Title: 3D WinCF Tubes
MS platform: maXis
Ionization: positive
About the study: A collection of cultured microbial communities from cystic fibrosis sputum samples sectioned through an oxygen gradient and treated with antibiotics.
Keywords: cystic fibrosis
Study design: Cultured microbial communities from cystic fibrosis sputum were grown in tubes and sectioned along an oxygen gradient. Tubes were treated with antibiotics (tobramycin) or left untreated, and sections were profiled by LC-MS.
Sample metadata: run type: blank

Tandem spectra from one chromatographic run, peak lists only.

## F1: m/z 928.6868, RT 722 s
87.0396 16
124.0838 26
157.1205 16
200.1179 18
203.1257 18
213.1147 16
226.9570 22
248.0280 15
259.1029 17
265.0659 16
322.8028 17
323.1112 100
324.1100 27
325.1141 16
341.1249 35
391.7240 16
392.1963 15
453.2435 34
473.2876 16
616.5093 15
758.5539 17
775.5431 15
793.5490 15
794.5853 16
848.6473 15
868.6579 15
872.6346 20
928.6914 44

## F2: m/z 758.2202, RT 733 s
146.9821 19
147.0625 26
149.0458 23
184.0726 100
221.0806 17
225.0388 19
225.0672 12
233.0303 15
239.0937 22
281.0518 35
283.0469 14
285.0144 14
299.0626 47
300.0600 25
355.0718 41
356.0744 30
357.0659 16
359.0311 24
361.0270 13
415.0347 24
429.0894 16
431.0852 17
503.1162 13
504.1105 28
551.5045 22
689.4805 16
754.5644 15
758.2136 12

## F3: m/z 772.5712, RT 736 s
108.0830 18
149.0947 15
152.9691 16
168.0454 15
168.1124 16
184.0699 67
195.0024 26
208.1290 16
223.1571 25
265.0695 27
307.0916 16
321.2144 17
347.2219 17
350.1852 20
391.2851 100
392.2841 28
397.1233 16
409.2609 18
425.2801 26
442.2750 17
481.3309 19
492.7389 16
519.3707 22
520.3707 16
577.5225 17
713.5791 18
769.5937 18
772.5658 95

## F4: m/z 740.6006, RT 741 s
90.9850 10
125.0237 11
149.0575 14
163.1135 10
165.0563 13
173.1624 11
177.0184 11
195.0644 14
200.8574 11
206.9144 10
211.0553 12
215.1484 11
218.9187 10
221.0454 22
224.0840 10
239.0565 100
240.0564 27
241.8204 10
257.0652 69
258.0699 15
263.1263 11
410.2659 10
481.3104 10
531.3467 9
568.8771 10
585.8470 10
603.5546 10
633.4304 11

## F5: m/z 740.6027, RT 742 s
119.0815 9
149.0579 9
149.1261 12
151.1404 8
162.0491 9
167.0674 10
177.0553 8
189.0191 9
219.1719 10
221.0436 42
233.0213 9
237.1297 10
239.0548 80
240.0589 21
249.1615 9
257.0653 100
258.0673 13
278.9246 10
329.0276 9
332.1647 9
333.2053 10
351.1805 10
363.2748 9
392.2615 11
484.3116 9
521.3963 10
522.4055 17
575.5159 10

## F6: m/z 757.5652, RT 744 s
146.9788 19
149.0443 20
167.0535 11
184.0699 68
209.1295 8
221.0824 8
225.0361 8
239.0930 13
281.0459 13
299.0600 14
300.0630 8
301.0471 7
345.9695 8
355.0650 17
356.0763 14
359.0277 7
400.9800 9
415.0419 9
416.0335 10
429.0856 14
430.0863 8
496.3335 9
504.1034 10
515.3807 11
645.4440 20
646.4373 11
691.5117 12
757.5639 100

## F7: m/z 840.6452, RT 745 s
101.0683 18
176.0799 15
235.9939 15
236.0977 17
244.1276 17
261.0802 22
269.0946 16
279.0862 100
280.0894 21
290.1313 14
297.0454 16
297.0955 72
298.0990 17
336.1440 24
337.1461 25
353.1562 16
354.1487 21
389.2452 16
483.9018 15
521.3375 26
522.3511 16
579.4063 15
649.4757 24
673.4484 15
702.6194 16
732.0484 17
761.5969 58
762.6116 18

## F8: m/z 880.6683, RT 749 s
124.0854 14
168.0890 13
170.0300 13
181.8648 15
184.0832 16
207.0976 13
213.1109 14
289.0135 16
303.1838 20
307.0797 13
317.1371 15
353.1560 14
374.1587 100
375.1688 22
392.1706 47
393.1725 26
414.9663 13
445.2665 16
448.2272 44
449.2329 38
486.2908 16
509.3341 15
604.0388 15
606.2587 14
690.4996 14
808.5800 16
877.6116 20
878.5800 16

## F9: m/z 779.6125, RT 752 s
113.1332 13
146.9771 23
169.0485 29
187.0721 17
200.1195 13
233.0790 13
244.1314 18
246.1503 16
251.0920 16
255.1453 13
261.0732 18
274.1385 14
279.0851 100
290.1365 36
295.2299 13
297.0957 69
312.0450 13
318.1338 19
334.1270 14
335.1609 13
336.1453 38
337.1547 23
353.1587 27
354.1561 15
393.2188 13
465.2917 18
599.4947 19
723.4807 27

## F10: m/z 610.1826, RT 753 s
147.0587 9
149.0423 21
162.0509 6
221.0826 28
239.0937 19
241.0874 9
266.9994 16
268.0002 6
281.0517 13
281.0987 6
285.0099 27
286.0091 9
287.1330 6
299.0603 32
300.0571 11
301.0564 7
341.0250 7
344.9690 7
355.0685 100
356.0687 37
357.0693 29
373.0917 6
400.9861 10
417.0281 7
418.9944 15
419.9964 9
489.0536 8
525.0040 6

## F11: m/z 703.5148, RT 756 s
93.0640 12
138.0989 15
162.0598 14
165.0903 14
177.1277 20
181.0462 13
204.0460 15
208.0694 15
240.1583 14
243.9406 14
261.1868 17
266.8488 18
295.7104 15
297.2095 20
317.8928 13
319.3085 13
323.1634 13
324.1934 15
325.1945 26
344.0926 14
464.2837 13
479.2637 19
489.3044 13
511.3119 14
519.3925 14
591.3874 15
593.4183 15
703.5115 100

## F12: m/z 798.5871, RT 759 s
101.0686 12
133.0850 14
134.0131 11
146.9809 12
164.0036 12
178.0863 13
184.0744 18
207.2409 10
237.1176 10
259.0093 12
259.1469 10
268.9694 11
281.1003 10
304.1783 10
331.1370 10
348.1421 15
376.3134 12
493.9486 11
514.4708 11
592.5346 19
655.5449 11
663.0734 10
666.2661 10
686.4501 11
737.5066 13
786.5957 11
796.6796 11
798.5839 100
